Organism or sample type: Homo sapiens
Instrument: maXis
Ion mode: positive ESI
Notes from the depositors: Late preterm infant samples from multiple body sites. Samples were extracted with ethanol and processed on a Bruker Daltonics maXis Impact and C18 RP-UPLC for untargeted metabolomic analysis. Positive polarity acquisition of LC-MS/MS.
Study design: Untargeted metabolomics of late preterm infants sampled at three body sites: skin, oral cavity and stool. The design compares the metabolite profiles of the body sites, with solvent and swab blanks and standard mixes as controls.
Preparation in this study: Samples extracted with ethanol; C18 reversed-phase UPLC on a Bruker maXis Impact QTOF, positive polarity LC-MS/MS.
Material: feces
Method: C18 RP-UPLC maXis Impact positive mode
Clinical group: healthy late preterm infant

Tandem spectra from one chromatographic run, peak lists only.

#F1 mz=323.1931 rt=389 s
Ion m/z       Intensity [%]
===========================
109.0041      12
136.9981      100
138.0014      3
155.0083      13
211.0700      3

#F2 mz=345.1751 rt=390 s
Ion m/z       Intensity [%]
===========================
105.0326      94
106.0349      10
145.0975      5
163.0736      100
164.0772      15
233.0510      9
289.1114      27
345.1766      54

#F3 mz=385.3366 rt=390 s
Ion m/z       Intensity [%]
===========================
84.0808       100
105.0689      10
130.0851      80
133.1021      9
147.1107      38
149.1310      7
161.1318      10
163.0716      7
322.3040      14
385.3370      16

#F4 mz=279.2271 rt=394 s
Ion m/z       Intensity [%]
===========================
67.0550       29
79.0548       19
81.0692       78
93.0687       21
95.0845       100
107.0839      22
109.0996      36
131.0836      15
135.1139      13
149.1311      17

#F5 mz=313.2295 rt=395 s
Ion m/z       Intensity [%]
===========================
105.0324      30
125.0582      3
149.0576      100
150.0607      6
313.2301      15

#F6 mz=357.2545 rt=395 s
Ion m/z       Intensity [%]
===========================
105.0320      68
106.0352      3
163.0727      82
164.0780      4
357.2553      100

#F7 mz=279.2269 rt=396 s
Ion m/z       Intensity [%]
===========================
67.0550       51
79.0534       21
81.0695       70
93.0697       20
95.0845       100
107.0841      21
109.0997      25
121.1004      21
131.0833      19
215.0171      38

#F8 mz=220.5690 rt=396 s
Ion m/z       Intensity [%]
===========================
95.0480       28
105.0327      100
150.9824      21
151.9829      7
160.9864      16
168.9914      14
178.9978      31
197.0083      67
215.0185      87
216.0217      9

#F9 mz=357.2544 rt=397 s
Ion m/z       Intensity [%]
===========================
95.0486       4
105.0321      86
106.0351      3
163.0724      100
164.0767      5
357.2537      58

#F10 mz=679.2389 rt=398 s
Ion m/z       Intensity [%]
===========================
335.2124      3
337.0984      100
338.1014      19
339.1041      2
365.1292      60
366.1319      14
367.1335      2

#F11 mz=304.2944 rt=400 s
Ion m/z       Intensity [%]
===========================
91.0533       92
105.0337      6
157.0991      4
212.2335      100
213.2370      16
304.2955      73

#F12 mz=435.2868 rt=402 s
Ion m/z       Intensity [%]
===========================
89.0593       16
111.0407      8
145.1195      13
155.0677      100
156.0708      11
157.0828      15
163.1307      18
173.0772      12
217.1024      10
266.2785      15

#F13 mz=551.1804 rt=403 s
Ion m/z       Intensity [%]
===========================
105.0319      11
149.0573      100
150.0605      11
163.0726      3
193.0819      7

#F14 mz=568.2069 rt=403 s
Ion m/z       Intensity [%]
===========================
105.0321      8
149.0571      100
150.0610      10
193.0822      13
227.1700      4
233.0741      3
381.0861      2

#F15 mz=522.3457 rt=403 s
Ion m/z       Intensity [%]
===========================
86.0949       4
104.1055      22
124.9969      7
163.0733      3
184.0699      100
185.0718      6
258.1057      2
339.2829      6
504.3355      4
522.3463      19

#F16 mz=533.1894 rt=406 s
Ion m/z       Intensity [%]
===========================
105.0316      93
163.0719      100
215.0180      14
301.1027      28
362.1200      74
381.0931      13
399.1027      51
503.1269      78
504.1304      25
521.1360      31

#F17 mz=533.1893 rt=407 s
Ion m/z       Intensity [%]
===========================
105.0316      89
149.0564      12
163.0719      100
215.0182      13
301.1027      26
362.1199      64
399.1020      48
503.1266      70
504.1293      23
521.1362      25

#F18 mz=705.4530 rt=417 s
Ion m/z       Intensity [%]
===========================
89.0622       50
121.0672      27
133.0885      100
177.1153      51
247.2097      56
291.2362      41
365.1418      26
702.4253      48
702.9280      37
703.4296      21

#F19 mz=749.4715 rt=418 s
Ion m/z       Intensity [%]
===========================
89.0618       9
133.0883      17
144.0800      5
166.0943      5
177.1153      9
247.2100      11
291.2362      8
746.4523      9
746.9595      8
749.4620      100

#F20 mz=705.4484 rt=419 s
Ion m/z       Intensity [%]
===========================
89.0624       8
133.0892      15
144.0804      5
177.1163      7
247.2112      8
291.2389      6
702.4298      10
702.9331      8
703.4378      4
705.4397      100

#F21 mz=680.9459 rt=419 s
Ion m/z       Intensity [%]
===========================
89.0625       56
121.0675      31
133.0893      100
144.0812      25
166.0948      18
177.1165      47
247.2114      64
291.2394      44
365.1446      27
451.2410      21

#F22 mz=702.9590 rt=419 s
Ion m/z       Intensity [%]
===========================
89.0625       59
121.0683      27
133.0890      100
144.0808      28
165.0947      23
166.0944      24
177.1165      53
247.2113      65
291.2386      45
451.2399      21

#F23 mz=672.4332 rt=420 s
Ion m/z       Intensity [%]
===========================
89.0626       59
121.0679      23
133.0894      100
144.0812      24
177.1167      48
247.2111      65
291.2383      44
407.2126      27
451.2404      32
495.2679      19

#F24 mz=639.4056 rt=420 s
Ion m/z       Intensity [%]
===========================
89.0624       7
121.0678      5
133.0894      11
177.1159      6
247.2115      7
291.2386      5
636.3890      12
636.8900      9
637.3925      4
639.3981      100

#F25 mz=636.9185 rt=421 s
Ion m/z       Intensity [%]
===========================
89.0627       63
121.0674      41
133.0892      100
144.0805      26
147.0837      24
177.1163      47
247.2114      74
291.2385      45
407.2145      23
451.2402      24

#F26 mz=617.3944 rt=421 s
Ion m/z       Intensity [%]
===========================
89.0622       47
121.0680      37
133.0892      86
177.1163      37
247.2109      53
291.2388      31
540.0181      56
614.3755      100
614.8773      61
615.3792      30

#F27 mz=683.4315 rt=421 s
Ion m/z       Intensity [%]
===========================
89.0622       9
121.0679      4
133.0891      13
177.1160      6
247.2113      9
291.2394      5
451.2402      4
680.4162      9
680.9186      7
683.4262      100

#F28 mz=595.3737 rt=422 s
Ion m/z       Intensity [%]
===========================
89.0620       6
121.0677      5
133.0890      10
177.1158      5
247.2111      7
291.2384      3
592.3602      14
592.8627      10
593.3631      4
595.3701      100

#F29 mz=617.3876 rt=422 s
Ion m/z       Intensity [%]
===========================
89.0622       6
133.0891      9
177.1160      5
247.2105      6
319.2311      49
320.2350      9
540.0161      14
614.3749      14
614.8774      8
617.3837      100

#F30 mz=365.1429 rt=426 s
Ion m/z       Intensity [%]
===========================
89.0614       5
133.0929      5
183.1437      6
184.1427      5
217.0769      5
241.2210      5
243.1039      9
353.2086      7
354.2192      6
365.1432      100

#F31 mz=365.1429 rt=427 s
Ion m/z       Intensity [%]
===========================
89.0604       8
105.0360      7
133.0875      7
339.2309      6
353.2059      10
354.2094      5
365.1419      100

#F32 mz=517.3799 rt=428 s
Ion m/z       Intensity [%]
===========================
89.0621       2
121.0679      1
124.0826      1
133.0885      2
144.0797      1
177.1174      1
227.1302      1
245.1439      1
515.3293      2
517.3811      100

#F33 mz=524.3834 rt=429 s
Ion m/z       Intensity [%]
===========================
86.0994       4
104.1099      23
125.0028      6
184.0776      100
185.0807      7
258.1163      3
341.3137      6
506.3718      5
524.3835      25

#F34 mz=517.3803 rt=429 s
Ion m/z       Intensity [%]
===========================
85.1050       1
89.0627       4
102.0716      1
121.0673      1
133.0899      5
177.1170      2
227.1327      1
275.1188      1
515.3367      3
517.3843      100

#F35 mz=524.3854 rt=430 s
Ion m/z       Intensity [%]
===========================
86.0995       4
104.1104      25
125.0037      5
184.0783      100
185.0817      7
258.1169      3
341.3134      6
506.3738      4
521.3223      3
524.3854      20

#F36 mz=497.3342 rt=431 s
Ion m/z       Intensity [%]
===========================
89.0629       10
133.0902      10
144.0804      4
177.1186      5
241.2221      8
419.2375      2
494.3268      17
494.8273      15
495.3304      7
497.3341      100

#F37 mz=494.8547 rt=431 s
Ion m/z       Intensity [%]
===========================
71.0887       19
85.1040       22
89.0623       76
133.0902      100
177.1154      37
221.1453      14
241.2234      60
277.1047      14
472.3065      14
493.2527      15

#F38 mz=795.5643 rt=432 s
Ion m/z       Intensity [%]
===========================
89.0616       1
133.0898      1
177.1171      1
792.6160      1
793.5493      3
795.5659      100

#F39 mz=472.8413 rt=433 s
Ion m/z       Intensity [%]
===========================
85.1058       25
89.0627       96
133.0897      100
144.0814      26
177.1153      45
207.0587      15
277.1026      16
371.2218      25
450.2936      18
471.3065      27

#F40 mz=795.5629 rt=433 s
Ion m/z       Intensity [%]
===========================
89.0627       1
133.0896      1
177.1170      1
792.6137      1
793.5474      2
795.5635      100

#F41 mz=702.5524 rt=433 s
Ion m/z       Intensity [%]
===========================
85.1046       9
89.0624       36
133.0893      100
177.1163      52
221.1449      15
315.2968      8
503.3209      9
685.5276      27
686.5311      11
702.5529      44

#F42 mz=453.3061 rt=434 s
Ion m/z       Intensity [%]
===========================
89.0627       20
133.0896      16
177.1175      9
251.0880      5
277.1042      7
428.2823      5
450.2962      62
450.7986      38
451.2998      15
453.3041      100

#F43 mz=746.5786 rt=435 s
Ion m/z       Intensity [%]
===========================
85.1041       12
89.0624       44
113.1354      10
133.0894      100
177.1163      58
221.1433      15
315.2965      11
729.5524      30
730.5522      10
746.5790      64

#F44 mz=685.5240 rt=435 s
Ion m/z       Intensity [%]
===========================
85.1040       14
89.0626       55
113.1354      6
117.0941      9
127.1521      6
133.0894      100
177.1162      46
183.2148      5
221.1437      10
683.4482      18

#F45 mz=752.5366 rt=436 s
Ion m/z       Intensity [%]
===========================
749.5186      2
752.5388      100

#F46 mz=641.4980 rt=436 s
Ion m/z       Intensity [%]
===========================
71.0886       7
85.1038       18
87.0468       7
89.0627       70
113.1351      7
133.0892      100
134.0917      10
177.1167      48
221.1428      11
639.4207      13

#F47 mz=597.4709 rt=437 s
Ion m/z       Intensity [%]
===========================
71.0890       8
85.1041       18
89.0625       55
133.0895      100
134.0923      7
177.1167      42
221.1432      7
233.0828      9
381.1031      9
595.3949      18

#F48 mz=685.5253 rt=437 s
Ion m/z       Intensity [%]
===========================
85.1042       10
89.0627       58
113.1354      5
117.0943      6
133.0891      100
134.0941      6
177.1166      49
221.1428      9
315.2948      5
683.4479      7

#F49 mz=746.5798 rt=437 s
Ion m/z       Intensity [%]
===========================
89.0626       46
133.0892      100
177.1164      54
183.2148      8
221.1438      14
271.2699      8
315.2982      12
729.5514      26
730.5565      12
746.5802      62

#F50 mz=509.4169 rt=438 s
Ion m/z       Intensity [%]
===========================
71.0891       8
85.1042       22
89.0626       82
133.0892      100
134.0937      10
177.1168      35
283.1818      8
327.2095      12
333.1990      10
507.3438      40

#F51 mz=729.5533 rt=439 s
Ion m/z       Intensity [%]
===========================
85.1036       9
89.0626       48
99.1204       6
113.1350      7
117.0936      9
133.0895      100
134.0931      8
177.1167      50
183.2149      8
221.1424      11

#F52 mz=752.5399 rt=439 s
Ion m/z       Intensity [%]
===========================
751.5364      100
752.5401      38

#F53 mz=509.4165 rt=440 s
Ion m/z       Intensity [%]
===========================
71.0876       13
85.1041       26
89.0628       100
104.1096      19
133.0895      97
177.1159      43
184.0780      16
327.2090      8
333.1934      11
507.3400      12

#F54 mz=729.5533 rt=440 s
Ion m/z       Intensity [%]
===========================
85.1046       10
87.0475       6
89.0624       50
117.0940      9
127.1521      7
133.0896      100
177.1163      45
183.2146      16
221.1431      10
265.1718      6

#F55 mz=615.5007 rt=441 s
Ion m/z       Intensity [%]
===========================
85.1042       12
89.0623       46
113.1348      8
133.0892      100
177.1166      49
221.1433      10
415.2638      14
597.4713      28
598.4751      9
615.5050      7

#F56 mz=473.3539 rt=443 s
Ion m/z       Intensity [%]
===========================
85.1034       1
89.0628       3
133.0898      3
177.1163      2
233.0715      1
251.0873      1
277.1027      1
450.2937      1
450.7947      1
473.3560      100

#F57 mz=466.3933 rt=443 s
Ion m/z       Intensity [%]
===========================
71.0892       12
83.0883       6
85.1040       21
89.0628       100
126.0256      7
133.0895      95
177.1165      34
283.1809      15
294.3232      7
333.1969      7

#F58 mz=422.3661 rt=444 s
Ion m/z       Intensity [%]
===========================
71.0880       28
85.1036       45
89.0626       100
90.0654       14
95.0884       9
133.0892      98
151.0996      8
177.1160      27
195.1291      13
239.1561      29

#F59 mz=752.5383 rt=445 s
Ion m/z       Intensity [%]
===========================
751.5356      100
752.5392      38

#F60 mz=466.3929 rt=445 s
Ion m/z       Intensity [%]
===========================
71.0882       13
85.1044       25
89.0625       100
126.0261      6
127.1517      6
133.0893      91
134.0925      7
177.1159      36
239.1557      8
283.1811      16

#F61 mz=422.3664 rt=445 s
Ion m/z       Intensity [%]
===========================
71.0893       15
85.1036       40
89.0630       100
90.0658       11
133.0894      90
134.0929      12
177.1161      26
180.9913      8
239.1544      25
274.1859      16

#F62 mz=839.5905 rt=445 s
Ion m/z       Intensity [%]
===========================
89.0628       1
133.0893      1
177.1170      1
835.6385      1
836.6429      1
839.5912      100

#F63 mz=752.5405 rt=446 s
Ion m/z       Intensity [%]
===========================
751.5366      100
752.5402      38

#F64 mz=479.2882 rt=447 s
Ion m/z       Intensity [%]
===========================
89.0631       16
133.0893      20
137.0035      48
177.1172      8
191.0151      17
200.9996      11
219.0103      100
237.0208      10
283.1816      9
293.0865      10

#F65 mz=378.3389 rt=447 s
Ion m/z       Intensity [%]
===========================
71.0883       18
85.1039       37
89.0627       100
133.0898      61
134.0947      10
151.1000      13
177.1157      10
195.1271      34
196.1326      9
230.1610      17

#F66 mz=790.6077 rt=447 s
Ion m/z       Intensity [%]
===========================
89.0627       49
117.0944      12
133.0895      100
177.1165      52
183.2155      17
221.1438      16
271.2718      8
315.2972      8
773.5786      17
790.6088      48

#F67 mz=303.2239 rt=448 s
Ion m/z       Intensity [%]
===========================
71.0156       21
80.0493       4
89.0260       100
90.0307       5
99.0089       6
145.0911      22
179.0049      5
249.0484      6
251.0870      5
283.2865      6

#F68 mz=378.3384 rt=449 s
Ion m/z       Intensity [%]
===========================
71.0888       26
85.1049       50
89.0624       100
133.0889      69
151.1002      13
195.1270      50
210.9736      11
228.9807      12
230.1582      13
285.0504      14

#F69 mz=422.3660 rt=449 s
Ion m/z       Intensity [%]
===========================
134.9877      10
152.9985      43
162.9831      34
180.9941      100
181.9975      4
199.0050      16
237.0576      5

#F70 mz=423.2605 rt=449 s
Ion m/z       Intensity [%]
===========================
134.9877      12
152.9986      48
162.9832      35
180.9941      100
181.9977      5
199.0051      16
237.0578      4

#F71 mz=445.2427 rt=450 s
Ion m/z       Intensity [%]
===========================
179.0725      4
259.0403      3
315.1039      4
333.1150      2
389.1790      5
443.3448      100
445.2429      11

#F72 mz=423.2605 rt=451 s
Ion m/z       Intensity [%]
===========================
134.9877      10
152.9986      49
162.9831      36
180.9941      100
181.9976      4
199.0050      16
237.0581      4

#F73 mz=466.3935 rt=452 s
Ion m/z       Intensity [%]
===========================
71.0885       14
85.1037       23
89.0625       100
133.0895      93
152.9989      7
161.0688      8
177.1169      27
180.9941      31
252.1732      23
283.1824      12

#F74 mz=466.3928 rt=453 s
Ion m/z       Intensity [%]
===========================
71.0885       13
85.1043       28
89.0626       100
133.0893      88
177.1165      23
180.9943      14
183.2149      7
239.1549      7
252.1733      8
283.1818      9

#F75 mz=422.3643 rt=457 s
Ion m/z       Intensity [%]
===========================
85.1048       17
89.0620       63
133.0887      55
134.9868      11
152.9979      42
162.9826      41
177.1161      10
180.9930      100
199.0056      12
239.1529      24

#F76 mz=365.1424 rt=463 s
Ion m/z       Intensity [%]
===========================
83.0880       6
98.9773       5
243.1011      5
365.1427      100

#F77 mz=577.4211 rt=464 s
Ion m/z       Intensity [%]
===========================
397.3533      41
398.3564      12
575.4229      100
577.4290      6

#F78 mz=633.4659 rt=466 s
Ion m/z       Intensity [%]
===========================
261.1143      3
262.1163      1
337.1125      2
409.1347      2
410.1346      3
508.2112      2
630.2504      10
631.2512      4
631.4332      5
633.4662      100

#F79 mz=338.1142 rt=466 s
Ion m/z       Intensity [%]
===========================
98.9785       70
133.1034      35
134.9981      34
158.9987      95
159.1201      28
173.1370      27
177.0091      82
185.1368      25
283.2638      26
338.1156      100

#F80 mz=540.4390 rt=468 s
Ion m/z       Intensity [%]
===========================
102.0933      7
123.1194      18
133.0884      4
283.2677      28
284.2712      6
300.2951      3
340.3272      100
341.3307      25
366.3431      6
540.4336      27

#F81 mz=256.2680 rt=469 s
Ion m/z       Intensity [%]
===========================
74.0640       2
88.0785       6
97.1041       1
102.0943      11
114.0945      1
116.1096      4
144.1407      2
172.1727      1
186.1848      2
256.2682      100

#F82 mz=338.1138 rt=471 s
Ion m/z       Intensity [%]
===========================
81.0718       18
98.9775       53
116.9886      19
149.0170      22
158.9990      24
177.0127      41
338.1150      100

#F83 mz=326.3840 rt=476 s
Ion m/z       Intensity [%]
===========================
123.1214      1
163.0296      1
184.2090      3
186.2253      21
187.2267      3
326.3835      100

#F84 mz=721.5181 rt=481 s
Ion m/z       Intensity [%]
===========================
89.0613       1
133.0899      1
177.1124      1
184.0769      1
289.2549      1
540.4331      1
542.4498      2
718.4844      1
719.4558      2
721.5188      100

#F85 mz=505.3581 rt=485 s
Ion m/z       Intensity [%]
===========================
121.1013      1
156.0783      1
186.0905      1
337.1684      1
377.1978      2
502.3868      11
503.3842      3
505.3572      100

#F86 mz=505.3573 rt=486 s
Ion m/z       Intensity [%]
===========================
156.0793      1
337.1656      2
377.2035      1
501.3820      2
502.2904      2
502.3871      59
503.3887      19
505.3573      100

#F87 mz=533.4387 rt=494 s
Ion m/z       Intensity [%]
===========================
178.0886      4
179.0971      3
249.1289      3
267.1374      3
321.2451      4
493.3312      3
530.3758      3
531.2742      2
531.3889      27
533.4387      100

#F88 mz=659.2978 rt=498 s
Ion m/z       Intensity [%]
===========================
163.0792      1
391.1546      1
496.4423      1
582.2587      1
583.2540      2
601.3167      1
639.3181      3
656.4509      1
657.4650      13
659.2969      100

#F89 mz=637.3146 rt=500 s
Ion m/z       Intensity [%]
===========================
147.1193      9
337.0281      30
393.0924      38
394.0966      6
525.1874      34
526.1906      9
581.2508      100
582.2546      35
583.2587      6
637.3143      35

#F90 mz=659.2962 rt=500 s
Ion m/z       Intensity [%]
===========================
133.0912      3
149.1321      2
427.3563      2
484.4466      3
496.4369      4
583.2616      3
656.4691      4
657.4056      8
657.4630      30
659.2974      100

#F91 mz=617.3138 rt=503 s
Ion m/z       Intensity [%]
===========================
179.0715      14
269.1399      23
315.1010      27
393.9741      20
455.9927      17
476.0001      19
477.9937      36
540.0117      84
558.0235      35
617.3121      100

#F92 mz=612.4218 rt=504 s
Ion m/z       Intensity [%]
===========================
179.0715      6
180.9923      10
269.1396      8
283.2640      6
315.1006      11
389.1758      6
609.3477      22
609.4106      7
610.3530      15
612.4222      100

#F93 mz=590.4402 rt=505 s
Ion m/z       Intensity [%]
===========================
87.0442       9
108.0888      9
117.0926      13
157.1258      9
180.9924      14
411.3706      22
412.3709      10
587.4193      100
588.4237      47
590.4355      10

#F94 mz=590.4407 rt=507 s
Ion m/z       Intensity [%]
===========================
107.0853      10
115.0771      11
117.0942      12
157.1266      11
175.1346      7
177.1324      8
411.3692      100
412.3704      32
587.4193      26
588.4160      13

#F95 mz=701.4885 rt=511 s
Ion m/z       Intensity [%]
===========================
138.0542      1
184.0748      4
309.2883      2
310.2853      2
349.0605      1
365.1456      2
697.9721      2
698.4984      2
699.4900      6
701.4914      100

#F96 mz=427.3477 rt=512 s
Ion m/z       Intensity [%]
===========================
121.1022      7
133.1037      8
135.1195      8
147.1172      7
157.1041      10
159.1193      10
173.1354      6
411.3686      6
425.3421      8
427.3460      100

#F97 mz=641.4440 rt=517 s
Ion m/z       Intensity [%]
===========================
117.0915      3
303.1449      4
305.1602      2
325.2021      2
389.2548      2
447.2995      2
505.3434      2
638.4274      2
639.4336      3
641.4442      100

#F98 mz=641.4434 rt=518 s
Ion m/z       Intensity [%]
===========================
117.0918      2
149.0606      4
303.1429      5
305.1589      3
337.1107      2
389.2516      2
447.2989      3
563.3777      2
639.4484      2
641.4450      100

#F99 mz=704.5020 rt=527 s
Ion m/z       Intensity [%]
===========================
138.0929      17
156.1042      21
158.0836      19
184.0756      73
365.1412      20
522.4593      16
540.4673      100
541.4720      36
542.4481      62
543.4515      24

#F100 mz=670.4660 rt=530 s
Ion m/z       Intensity [%]
===========================
117.0921      2
175.1351      2
186.1259      2
389.2524      3
407.2107      2
447.2988      3
505.3402      2
667.5225      5
668.5197      2
670.4648      100
